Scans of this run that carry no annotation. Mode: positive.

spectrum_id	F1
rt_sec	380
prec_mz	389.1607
m/z | rel_int
91.055 | 398
101.068 | 123
158.978 | 91
211.022 | 292
212.024 | 73
229.008 | 111
229.037 | 531
230.037 | 196
247.046 | 999
248.047 | 118
252.889 | 91
268.297 | 93
287.058 | 423
289.055 | 65
292.969 | 164
297.850 | 154
305.066 | 294
306.072 | 101
307.065 | 101
307.956 | 70
323.079 | 375
325.055 | 78

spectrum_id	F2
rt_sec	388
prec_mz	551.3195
m/z | rel_int
120.006 | 118
150.089 | 68
158.962 | 61
167.144 | 91
198.937 | 67
200.959 | 85
232.927 | 46
267.167 | 72
269.224 | 98
283.265 | 50
284.291 | 70
285.808 | 78
291.229 | 46
302.964 | 55
310.134 | 70
342.814 | 92
346.798 | 63
438.273 | 37
512.250 | 55
531.494 | 46
549.363 | 52
551.319 | 999

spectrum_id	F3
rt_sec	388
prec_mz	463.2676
m/z | rel_int
83.059 | 89
90.977 | 124
133.048 | 75
166.987 | 93
184.884 | 115
207.028 | 111
359.218 | 138
360.203 | 62
360.322 | 47
377.254 | 60
378.069 | 62
388.140 | 111
413.337 | 55
459.193 | 64
461.268 | 55
461.333 | 89
463.272 | 999

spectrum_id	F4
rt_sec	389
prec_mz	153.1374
m/z | rel_int
91.919 | 61
92.904 | 61
96.081 | 136
98.062 | 61
105.069 | 93
107.066 | 112
110.077 | 85
111.094 | 61
122.095 | 75
123.090 | 61
125.104 | 144
135.030 | 97
153.137 | 999

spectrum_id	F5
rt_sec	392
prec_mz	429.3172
m/z | rel_int
90.975 | 100
123.079 | 21
158.963 | 96
206.895 | 13
225.870 | 15
232.216 | 11
255.157 | 17
261.128 | 13
311.296 | 20
324.315 | 15
371.268 | 22
427.303 | 30
427.366 | 15
429.317 | 999

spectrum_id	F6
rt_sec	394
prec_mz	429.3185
m/z | rel_int
84.064 | 18
90.977 | 113
105.070 | 12
119.020 | 22
158.966 | 55
184.884 | 26
226.950 | 30
230.090 | 20
312.005 | 13
333.080 | 22
340.669 | 15
395.267 | 12
407.164 | 22
423.478 | 9
424.073 | 11
426.192 | 20
429.320 | 999

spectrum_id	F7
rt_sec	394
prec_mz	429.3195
m/z | rel_int
85.026 | 20
90.977 | 123
95.085 | 26
158.961 | 75
226.950 | 108
287.177 | 16
288.154 | 24
322.182 | 18
324.324 | 25
365.975 | 20
372.176 | 21
385.186 | 15
426.264 | 13
427.237 | 18
427.304 | 13
429.319 | 999

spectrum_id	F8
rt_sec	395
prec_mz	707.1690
m/z | rel_int
158.962 | 147
200.956 | 86
226.947 | 133
227.956 | 80
230.962 | 74
257.260 | 60
282.955 | 72
284.998 | 88
294.871 | 68
305.920 | 80
340.012 | 102
349.272 | 82
355.279 | 123
357.042 | 82
366.944 | 74
368.296 | 70
431.233 | 76
437.198 | 74
465.069 | 58
509.169 | 74
639.409 | 66
707.165 | 999

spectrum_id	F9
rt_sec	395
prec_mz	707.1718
m/z | rel_int
83.060 | 49
90.976 | 103
128.948 | 61
140.069 | 50
158.963 | 71
174.954 | 84
200.950 | 125
296.880 | 51
339.188 | 42
365.805 | 66
378.908 | 42
385.201 | 75
407.114 | 43
431.915 | 53
434.852 | 49
447.125 | 43
493.282 | 82
517.023 | 43
604.830 | 61
639.393 | 51
705.214 | 43
707.167 | 999

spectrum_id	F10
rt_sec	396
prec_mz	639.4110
m/z | rel_int
90.979 | 66
121.025 | 105
158.968 | 129
164.917 | 57
176.097 | 59
184.891 | 66
191.068 | 66
200.945 | 88
227.887 | 93
235.131 | 73
266.089 | 73
267.944 | 63
294.871 | 77
299.118 | 80
347.799 | 86
442.245 | 64
560.970 | 66
636.377 | 64
637.111 | 105
637.421 | 59
637.641 | 73
639.406 | 999

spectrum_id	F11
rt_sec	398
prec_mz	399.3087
m/z | rel_int
85.099 | 68
92.031 | 39
95.084 | 45
140.061 | 54
184.892 | 34
298.216 | 54
352.280 | 43
396.444 | 40
397.287 | 117
397.703 | 33
399.305 | 999

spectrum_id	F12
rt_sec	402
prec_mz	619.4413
m/z | rel_int
269.970 | 33
291.942 | 35
331.960 | 52
351.958 | 65
352.027 | 41
353.962 | 39
393.965 | 99
395.963 | 83
398.965 | 48
413.979 | 132
415.980 | 89
455.987 | 112
457.981 | 66
475.995 | 199
477.993 | 106
478.997 | 61
494.016 | 36
540.006 | 687
541.020 | 87
558.019 | 270
616.899 | 42
619.442 | 999

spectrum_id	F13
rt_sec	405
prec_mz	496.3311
m/z | rel_int
83.060 | 53
90.976 | 999
133.100 | 85
158.961 | 644
159.014 | 108
182.895 | 64
226.952 | 619
234.978 | 91
250.871 | 83
360.214 | 64
374.112 | 123
392.249 | 87
427.272 | 62
428.996 | 77
429.203 | 55
431.283 | 70
435.260 | 60
437.205 | 79
441.959 | 57
490.504 | 51
493.217 | 128
496.335 | 283

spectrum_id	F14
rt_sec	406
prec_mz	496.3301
m/z | rel_int
90.976 | 624
123.040 | 89
158.964 | 661
184.886 | 81
226.952 | 999
228.230 | 44
244.839 | 46
284.272 | 116
305.201 | 103
317.210 | 65
326.893 | 54
330.099 | 65
341.209 | 42
342.843 | 66
346.807 | 83
347.278 | 57
387.246 | 76
407.289 | 76
425.137 | 65
431.342 | 74
494.303 | 78
496.335 | 223

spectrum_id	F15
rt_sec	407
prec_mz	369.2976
m/z | rel_int
121.101 | 68
125.130 | 74
142.075 | 58
166.128 | 56
181.086 | 67
184.890 | 200
185.884 | 65
202.897 | 70
208.179 | 128
229.122 | 84
285.161 | 60
299.054 | 46
311.292 | 68
323.109 | 55
325.254 | 62
367.224 | 63
367.286 | 72
369.299 | 999

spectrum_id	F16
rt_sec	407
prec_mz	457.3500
m/z | rel_int
82.943 | 58
120.988 | 123
184.887 | 280
185.891 | 62
223.086 | 36
250.869 | 52
252.874 | 101
253.877 | 38
256.947 | 65
269.005 | 49
270.893 | 40
306.874 | 46
320.867 | 51
348.320 | 48
358.142 | 52
387.291 | 51
390.236 | 61
441.306 | 49
450.870 | 33
455.264 | 69
455.314 | 105
457.351 | 999

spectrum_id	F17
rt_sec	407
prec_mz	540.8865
m/z | rel_int
83.059 | 72
133.068 | 67
158.963 | 189
200.953 | 999
204.955 | 64
214.999 | 67
226.873 | 57
226.947 | 55
227.967 | 64
251.084 | 84
252.875 | 75
256.270 | 70
257.254 | 60
283.265 | 57
293.206 | 70
294.862 | 121
311.293 | 127
312.300 | 66
362.854 | 63
384.774 | 72
538.585 | 58
539.329 | 55

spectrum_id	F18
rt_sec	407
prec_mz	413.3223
m/z | rel_int
80.021 | 41
91.054 | 66
97.067 | 83
170.965 | 71
174.973 | 82
184.890 | 58
186.150 | 71
211.052 | 63
240.917 | 41
343.224 | 133
351.229 | 63
396.207 | 42
411.156 | 82
411.326 | 68
411.365 | 44
413.324 | 999

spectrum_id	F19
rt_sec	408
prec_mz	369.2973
m/z | rel_int
122.076 | 51
128.954 | 49
135.076 | 42
139.074 | 45
141.071 | 66
162.995 | 48
168.056 | 35
184.886 | 173
193.988 | 60
194.033 | 36
197.059 | 91
232.961 | 39
255.127 | 39
265.018 | 41
266.243 | 47
285.013 | 217
287.275 | 33
299.042 | 45
305.154 | 37
341.019 | 40
355.067 | 36
369.296 | 999

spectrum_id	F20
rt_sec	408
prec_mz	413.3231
m/z | rel_int
119.086 | 40
153.091 | 57
226.151 | 40
240.908 | 27
300.107 | 49
342.996 | 42
343.211 | 42
372.071 | 53
377.177 | 27
411.301 | 87
413.324 | 999

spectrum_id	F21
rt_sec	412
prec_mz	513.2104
m/z | rel_int
88.073 | 112
117.090 | 117
130.956 | 110
176.056 | 110
184.889 | 229
209.110 | 99
217.089 | 127
228.232 | 155
239.933 | 94
256.265 | 999
257.232 | 97
257.266 | 176
261.149 | 153
274.289 | 120
283.264 | 790
311.301 | 392
312.296 | 97
326.160 | 97
343.234 | 117
456.230 | 105
511.307 | 122
511.504 | 97

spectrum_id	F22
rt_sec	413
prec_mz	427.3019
m/z | rel_int
90.975 | 909
119.089 | 72
151.113 | 60
158.966 | 470
179.072 | 113
184.885 | 60
185.888 | 76
226.954 | 390
255.055 | 96
255.157 | 100
295.154 | 70
311.160 | 88
316.108 | 70
323.081 | 74
357.234 | 60
425.098 | 84
427.301 | 999

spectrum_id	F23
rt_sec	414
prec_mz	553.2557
m/z | rel_int
83.060 | 38
128.951 | 38
158.962 | 90
176.143 | 100
216.920 | 54
226.958 | 37
254.246 | 40
279.007 | 36
283.262 | 62
298.353 | 39
352.802 | 43
365.264 | 40
370.119 | 37
419.167 | 56
420.213 | 52
485.110 | 37
550.630 | 548
551.267 | 46
551.332 | 57
551.374 | 38
551.635 | 245
553.257 | 999

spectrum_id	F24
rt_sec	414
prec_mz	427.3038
m/z | rel_int
90.976 | 947
107.082 | 61
151.071 | 77
158.964 | 966
169.037 | 71
184.886 | 69
193.078 | 75
226.949 | 209
248.170 | 54
255.119 | 63
266.015 | 77
293.129 | 75
311.295 | 88
313.274 | 75
317.132 | 56
381.298 | 63
425.092 | 73
427.299 | 999

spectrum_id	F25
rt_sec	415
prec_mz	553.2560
m/z | rel_int
109.062 | 61
158.943 | 55
158.963 | 66
183.068 | 62
191.098 | 58
206.976 | 47
216.097 | 53
216.923 | 55
280.974 | 60
283.039 | 68
296.336 | 69
308.816 | 68
404.192 | 47
421.178 | 53
421.303 | 69
439.220 | 72
486.093 | 53
533.361 | 65
550.625 | 847
551.335 | 50
551.631 | 559
553.259 | 999

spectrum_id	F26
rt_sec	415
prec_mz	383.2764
m/z | rel_int
80.947 | 94
102.053 | 79
121.065 | 65
128.106 | 81
181.080 | 65
184.886 | 75
207.116 | 65
223.087 | 65
293.077 | 56
315.186 | 71
336.103 | 65
381.147 | 67
383.278 | 999

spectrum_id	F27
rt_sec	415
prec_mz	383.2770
m/z | rel_int
82.945 | 60
97.021 | 52
184.882 | 38
223.061 | 39
281.131 | 40
312.118 | 48
323.184 | 41
343.136 | 32
365.260 | 38
381.298 | 53
383.277 | 999

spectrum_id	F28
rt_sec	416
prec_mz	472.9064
m/z | rel_int
157.982 | 55
178.103 | 53
184.885 | 71
200.954 | 466
267.086 | 71
270.979 | 46
344.231 | 88
427.187 | 62
455.335 | 57
470.324 | 75
470.366 | 135
471.267 | 93
471.329 | 999
471.368 | 424

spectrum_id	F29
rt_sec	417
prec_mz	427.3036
m/z | rel_int
90.977 | 999
95.086 | 48
156.986 | 51
158.964 | 584
184.890 | 145
222.982 | 38
223.093 | 44
226.951 | 134
242.844 | 61
311.300 | 68
315.122 | 89
351.144 | 76
358.164 | 75
423.303 | 34
425.285 | 347
425.333 | 113
427.304 | 936

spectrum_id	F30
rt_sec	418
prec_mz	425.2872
m/z | rel_int
81.074 | 485
90.974 | 999
150.935 | 590
158.965 | 454
217.120 | 666
226.956 | 469
229.042 | 742
249.149 | 711
258.892 | 530
315.119 | 545
331.091 | 560
371.293 | 485
377.245 | 711
423.105 | 469

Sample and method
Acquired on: maXis
Run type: blank
Method: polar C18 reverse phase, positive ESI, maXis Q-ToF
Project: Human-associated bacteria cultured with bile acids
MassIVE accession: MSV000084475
